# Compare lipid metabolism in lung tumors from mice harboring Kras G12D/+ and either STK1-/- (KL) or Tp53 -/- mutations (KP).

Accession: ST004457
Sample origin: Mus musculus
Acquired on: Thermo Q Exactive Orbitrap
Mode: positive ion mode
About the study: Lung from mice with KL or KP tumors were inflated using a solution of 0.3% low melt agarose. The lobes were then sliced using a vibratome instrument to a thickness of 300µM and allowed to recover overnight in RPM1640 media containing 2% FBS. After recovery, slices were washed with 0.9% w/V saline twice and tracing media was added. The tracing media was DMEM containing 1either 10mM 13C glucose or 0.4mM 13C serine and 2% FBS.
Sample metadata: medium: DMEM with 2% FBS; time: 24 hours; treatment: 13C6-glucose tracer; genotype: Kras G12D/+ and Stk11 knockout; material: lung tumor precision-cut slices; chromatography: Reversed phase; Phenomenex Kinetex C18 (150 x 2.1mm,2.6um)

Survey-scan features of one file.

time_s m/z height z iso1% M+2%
436 421.340 1.3e6 1 23 24
436 296.294 7.2e5 1 20 -
436 363.310 1.6e6 1 24 -
436 616.358 1.0e6 1 34 -
437 570.355 4.4e6 1 31 7
437 583.324 4.1e6 1 31 8
437 336.326 2.0e6 1 21 -
437 601.334 1.9e6 1 34 9
437 380.337 1.8e6 1 9 -
437 623.316 8.9e5 1 29 -
437 674.483 8.3e5 1 43 -
437 662.402 3.1e6 1 33 -
437 341.305 9.6e5 1 26 -
437 586.333 8.1e5 1 29 -
438 608.392 1.9e6 1 36 -
439 515.313 1.2e6 - - -
440 526.313 2.8e6 - - -
440 504.364 1.2e6 - - -
440 594.308 6.8e5 1 31 -
440 511.389 3.3e6 - - -
440 507.375 2.4e6 - - -
440 508.379 2.3e6 - - -
440 513.396 1.9e6 1 23 -
441 509.382 2.9e6 - - -
441 478.329 2.6e6 1 30 10
441 510.385 1.7e6 - - -
441 505.369 1.5e6 - - -
441 506.373 1.5e6 - - -
441 503.361 8.7e5 - - -
441 552.329 7.9e5 - - -
441 515.813 7.6e5 - - -
441 284.331 8.3e5 - - -
441 322.274 7.1e5 - - -
442 404.315 2.4e6 1 31 -
442 512.392 1.1e6 - - -
442 527.317 1.0e6 - - -
442 502.357 7.7e5 - - -
443 525.365 1.6e6 1 32 -
443 528.308 3.2e6 1 29 7
443 546.355 1.7e6 1 31 -
443 370.331 1.7e6 1 26 -
443 319.284 1.5e6 1 21 -
444 336.311 7.0e5 1 14 -
444 426.357 5.5e6 1 29 6
444 534.295 3.2e6 1 29 8
444 521.331 2.6e6 1 27 8
445 315.174 1.6e6 1 21 -
445 336.326 5.1e6 1 22 4
445 513.318 9.4e5 1 32 -
445 744.444 7.3e5 - - -
446 690.434 2.5e6 1 37 -
446 708.444 2.1e6 1 40 -
446 555.388 1.6e6 1 31 -
446 495.310 8.6e5 - - -
446 620.392 3.1e6 1 38 -
446 623.411 2.3e6 - - -
446 475.297 1.8e6 1 29 -
446 285.242 1.2e6 1 20 -
446 444.368 7.5e5 1 29 22
447 436.282 1.1e6 1 27 -
448 622.407 6.4e6 - - -
448 302.305 3.6e6 1 21 -
448 622.371 3.3e6 1 31 5
448 476.275 2.7e6 1 25 -
448 309.349 1.7e6 - - -
448 625.417 7.9e5 - - -
448 706.465 8.8e5 1 42 9
449 480.308 2.5e6 1 25 5
449 679.439 2.8e6 1 43 -
449 409.331 2.7e6 1 28 4
449 326.305 1.8e6 1 24 -
450 606.376 1.8e6 1 28 -
450 308.295 1.6e6 1 21 -
450 688.499 1.3e6 1 47 -
451 275.258 1.5e6 1 16 -
451 343.284 8.2e5 1 21 -
451 636.387 4.5e6 1 33 7
451 360.362 1.8e6 1 27 -
452 636.423 3.5e6 1 34 7
452 610.371 9.6e5 1 36 -
453 342.336 9.8e5 - - -
453 578.345 7.8e5 1 31 -
454 411.369 2.9e6 1 25 3
454 531.411 8.0e5 1 27 -
454 462.298 7.8e5 1 26 -
454 725.616 7.4e5 1 35 -
454 374.303 6.3e6 1 22 3
454 632.392 3.2e6 1 36 -
454 335.294 1.8e6 1 26 -
454 430.331 9.2e5 1 32 -
454 327.253 7.2e5 1 21 -
455 525.365 7.8e6 1 22 5
455 547.347 9.8e5 1 23 -
455 572.371 9.7e5 1 37 -
455 362.303 1.1e6 1 20 -
456 515.387 3.9e6 1 26 5
456 638.439 1.3e6 1 31 -
457 286.310 2.5e6 1 19 13
457 624.387 1.4e6 1 28 -
457 417.336 1.4e6 1 29 -
457 564.366 9.8e5 1 28 -
457 399.326 8.0e5 1 30 -
458 379.238 2.1e6 1 26 -
458 250.086 1.1e6 1 19 -
458 362.211 9.9e5 1 23 -
458 303.232 9.6e5 1 23 -
459 578.381 1.7e6 1 32 -
459 716.449 3.2e6 1 43 7
459 597.520 1.3e6 1 39 9
459 579.509 1.0e6 1 41 -
460 348.289 5.7e6 1 22 3
460 730.522 1.7e6 1 49 19
460 504.389 1.3e6 1 34 -
460 671.473 1.2e6 1 50 -
461 353.245 3.9e6 1 20 -
461 509.345 1.8e6 - - -
461 619.502 1.8e6 1 35 8
461 530.324 1.5e6 1 28 -
461 709.428 1.5e6 1 59 14
461 738.431 1.0e6 1 40 -
461 469.352 8.5e5 1 29 -
461 502.290 1.8e6 1 26 -
461 483.318 9.6e5 1 27 -
461 344.262 8.1e5 1 21 -
461 521.332 8.0e5 - - -
462 403.305 6.2e6 1 24 3
462 532.337 1.7e6 1 26 -
462 473.340 1.4e6 1 25 -
462 522.319 1.3e6 1 30 -
462 462.354 8.1e5 1 23 -
462 441.261 6.8e5 1 27 -
462 329.268 2.3e6 - - -
462 566.381 2.1e6 1 28 -
462 574.350 7.7e5 1 27 -
462 707.456 6.9e5 1 38 -
463 351.250 3.9e6 1 18 -
463 354.260 1.9e6 1 18 8
463 343.295 1.6e6 - - -
463 676.416 1.4e6 - - -
463 332.278 1.2e6 1 19 -
463 653.449 1.1e6 - - -
463 311.258 1.0e6 1 20 -
463 427.245 9.1e5 1 23 -
463 668.390 5.1e6 1 32 -
463 594.376 1.8e6 1 35 -
463 634.406 1.8e6 1 28 -
463 536.335 1.7e6 1 33 -
463 355.252 8.9e5 1 16 -
464 646.408 6.2e6 1 35 -
464 670.407 8.2e5 - - -
465 429.318 7.1e5 1 26 -
465 580.397 3.1e6 1 30 6
465 357.240 2.2e6 1 26 -
465 285.221 1.2e6 1 20 -
465 405.263 9.3e5 1 28 -
465 658.407 8.0e5 1 34 -
466 317.247 5.2e6 1 22 -
466 388.302 2.4e6 1 16 -
466 301.211 1.8e6 1 15 -
466 385.292 1.4e6 1 22 -
466 648.424 1.4e6 1 26 -
466 439.314 9.0e5 1 21 -
466 269.247 8.8e5 1 17 -
466 594.353 8.4e5 1 29 -
466 572.371 2.7e6 1 31 8
466 366.320 1.6e6 1 16 -
467 672.467 8.8e5 1 49 -
467 363.310 8.6e5 1 27 -
467 401.341 8.1e5 - - -
468 353.324 1.7e6 - - -
468 356.316 1.2e6 1 22 -
469 660.423 5.7e6 1 36 7
469 537.368 5.2e6 1 25 5
469 389.268 1.5e6 1 26 -
469 682.405 1.2e6 1 40 -
469 532.337 1.9e6 1 27 6
469 514.380 1.0e6 - - -
470 454.277 1.3e6 - - -
471 556.397 1.8e6 1 28 -
471 532.365 1.1e6 1 30 -
472 327.232 6.6e6 1 23 3
472 530.324 4.6e6 1 29 -
472 349.214 9.9e5 1 22 -
472 514.355 9.8e5 - - -
472 748.476 8.1e5 1 31 -
473 417.332 2.0e6 1 25 -
473 518.405 3.1e6 1 35 5
473 523.360 2.4e6 1 32 -
474 548.371 1.5e6 1 29 7
474 730.465 1.4e6 1 41 10
475 473.340 7.5e6 1 24 3
475 341.247 1.5e6 1 24 -
476 460.280 5.5e6 1 23 2
476 355.283 1.3e6 1 18 -
476 702.515 1.3e6 1 56 15
476 371.327 9.3e5 - - -
476 403.284 1.1e6 1 25 -
476 652.419 9.1e5 1 39 10
476 462.295 8.3e5 1 23 -
476 707.470 8.2e5 1 50 16
